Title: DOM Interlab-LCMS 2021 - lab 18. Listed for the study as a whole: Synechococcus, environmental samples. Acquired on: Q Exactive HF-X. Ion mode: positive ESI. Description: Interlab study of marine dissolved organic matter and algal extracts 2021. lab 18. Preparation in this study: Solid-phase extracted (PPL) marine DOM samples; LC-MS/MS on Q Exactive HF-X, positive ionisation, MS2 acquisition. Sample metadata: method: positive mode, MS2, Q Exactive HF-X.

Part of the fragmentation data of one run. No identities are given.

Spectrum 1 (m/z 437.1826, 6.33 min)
{145.101, 197}|{257.118, 205}|{271.133, 200}|{283.133, 196}|{285.112, 217}|{287.128, 202}|{329.137, 204}|{331.154, 191}|{357.170, 195}|{373.163, 211}|{375.144, 199}|{401.159, 261}|{403.175, 262}|{419.170, 404}|{421.149, 239}|{421.185, 230}|{435.163, 463}|{437.178, 999}.

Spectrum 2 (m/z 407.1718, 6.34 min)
{113.024, 346}|{241.123, 167}|{257.118, 140}|{269.117, 147}|{283.133, 155}|{285.148, 152}|{287.128, 133}|{301.143, 133}|{329.138, 215}|{331.153, 141}|{345.169, 158}|{347.146, 164}|{361.164, 169}|{389.159, 222}|{391.176, 165}|{405.154, 226}|{405.190, 197}|{407.169, 999}.

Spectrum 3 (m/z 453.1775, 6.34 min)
{135.081, 290}|{255.102, 274}|{269.117, 303}|{285.113, 255}|{287.128, 275}|{297.112, 259}|{313.143, 286}|{359.148, 279}|{375.142, 278}|{389.160, 339}|{401.158, 285}|{417.154, 349}|{419.170, 440}|{435.165, 401}|{437.181, 346}|{451.157, 537}|{451.195, 450}|{453.173, 999}.

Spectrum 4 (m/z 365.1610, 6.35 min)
{215.107, 329}|{227.107, 301}|{241.122, 275}|{245.117, 300}|{259.097, 308}|{259.133, 341}|{273.112, 281}|{285.149, 286}|{287.128, 407}|{301.143, 294}|{303.158, 278}|{305.137, 280}|{319.153, 292}|{329.139, 291}|{347.148, 452}|{349.164, 310}|{363.141, 428}|{365.158, 999}.

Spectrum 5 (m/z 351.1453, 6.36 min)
{189.091, 267}|{203.107, 270}|{215.107, 289}|{229.122, 285}|{231.102, 357}|{245.118, 273}|{273.112, 348}|{275.127, 256}|{289.143, 303}|{291.122, 300}|{305.137, 270}|{315.159, 314}|{317.137, 267}|{333.132, 337}|{333.169, 313}|{335.148, 313}|{349.161, 353}|{351.141, 999}.

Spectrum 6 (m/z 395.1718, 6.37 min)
{215.107, 378}|{229.123, 379}|{231.102, 312}|{257.117, 318}|{271.133, 349}|{275.127, 326}|{289.143, 319}|{317.138, 541}|{333.168, 311}|{345.133, 364}|{359.149, 370}|{361.164, 409}|{363.142, 346}|{377.159, 752}|{379.138, 341}|{379.174, 366}|{393.151, 342}|{395.169, 999}.

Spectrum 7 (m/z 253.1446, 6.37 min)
{114.092, 346}|{123.081, 310}|{135.081, 344}|{149.096, 333}|{151.075, 331}|{177.091, 418}|{189.128, 326}|{191.107, 348}|{193.086, 612}|{193.122, 429}|{195.102, 418}|{207.138, 672}|{217.122, 421}|{235.133, 731}|{251.107, 330}|{251.127, 519}|{251.143, 369}|{253.143, 999}.

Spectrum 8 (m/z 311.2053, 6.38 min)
{81.071, 51}|{95.086, 57}|{107.086, 60}|{109.102, 112}|{121.102, 51}|{133.101, 53}|{187.112, 50}|{189.091, 53}|{191.107, 52}|{223.112, 51}|{233.117, 82}|{237.167, 103}|{251.106, 66}|{253.122, 54}|{267.138, 55}|{279.123, 63}|{293.138, 76}|{311.204, 999}.

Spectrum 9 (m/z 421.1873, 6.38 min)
{227.107, 169}|{241.122, 196}|{255.101, 178}|{257.117, 174}|{283.097, 173}|{283.133, 187}|{299.128, 186}|{327.123, 189}|{329.138, 200}|{343.116, 217}|{359.148, 201}|{385.166, 190}|{403.139, 183}|{403.175, 297}|{405.154, 278}|{405.190, 170}|{419.168, 365}|{421.184, 999}.

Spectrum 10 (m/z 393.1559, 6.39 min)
{163.039, 298}|{215.107, 215}|{227.107, 208}|{229.122, 193}|{257.117, 192}|{273.112, 199}|{287.128, 195}|{315.123, 190}|{317.137, 186}|{331.153, 230}|{333.130, 171}|{347.147, 178}|{359.149, 221}|{375.143, 303}|{375.179, 222}|{377.159, 252}|{391.174, 318}|{393.153, 999}.

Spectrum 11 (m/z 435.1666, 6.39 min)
{109.065, 109}|{227.106, 95}|{241.123, 97}|{255.102, 96}|{269.116, 115}|{283.134, 99}|{297.111, 100}|{299.127, 105}|{313.143, 121}|{357.133, 113}|{359.148, 105}|{373.165, 116}|{401.159, 127}|{417.154, 165}|{417.190, 108}|{419.170, 148}|{433.185, 149}|{435.163, 999}.

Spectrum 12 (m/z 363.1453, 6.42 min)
{199.112, 231}|{201.091, 208}|{229.122, 244}|{241.123, 250}|{243.102, 217}|{257.117, 270}|{285.112, 205}|{285.149, 204}|{287.128, 212}|{301.143, 269}|{303.122, 323}|{317.138, 230}|{345.132, 215}|{345.169, 271}|{347.149, 239}|{361.162, 302}|{361.249, 279}|{363.142, 999}.
